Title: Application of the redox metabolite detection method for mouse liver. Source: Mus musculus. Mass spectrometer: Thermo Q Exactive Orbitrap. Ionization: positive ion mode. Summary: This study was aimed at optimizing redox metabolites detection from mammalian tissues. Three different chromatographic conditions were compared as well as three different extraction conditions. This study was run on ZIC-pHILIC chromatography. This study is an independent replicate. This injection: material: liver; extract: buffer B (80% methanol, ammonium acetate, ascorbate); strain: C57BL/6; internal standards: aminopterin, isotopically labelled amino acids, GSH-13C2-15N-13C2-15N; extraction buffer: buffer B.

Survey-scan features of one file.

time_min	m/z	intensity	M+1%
15.07	251.047	2.9e4	-
15.07	212.986	2.6e4	-
15.10	304.937	3.4e4	-
15.10	181.122	2.8e4	-
15.10	122.096	2.2e4	-
15.13	182.009	2.4e4	-
15.15	438.841	2.7e4	-
15.15	156.991	2.2e4	-
15.15	182.165	2.2e4	-
15.15	221.138	1.9e4	-
15.18	177.141	1.3e5	-
15.18	166.086	2.1e4	-
15.18	227.201	2.1e4	-
15.18	378.875	2.0e4	-
15.18	314.147	2.0e4	-
15.20	493.349	2.8e4	-
15.20	449.366	2.3e4	-
15.20	96.044	2.3e4	-
15.20	111.055	2.2e4	-
15.20	317.149	1.9e4	-
15.23	223.064	1.9e4	-
15.25	178.123	3.5e4	-
15.25	225.196	3.1e4	-
15.25	422.865	2.5e4	-
15.25	186.912	2.5e4	-
15.25	374.857	2.3e4	-
15.25	75.094	2.1e4	-
15.25	415.042	2.0e4	-
15.25	230.140	2.0e4	-
15.28	211.952	2.9e4	-
15.28	177.162	2.6e4	-
15.28	437.345	2.5e4	-
15.30	189.135	5.4e4	-
15.30	125.038	2.7e4	-
15.33	170.118	2.4e4	-
15.33	167.154	2.2e4	-
15.33	375.902	2.0e4	-
15.35	170.926	3.6e4	-
15.35	452.881	1.9e4	-
15.38	346.982	2.1e4	-
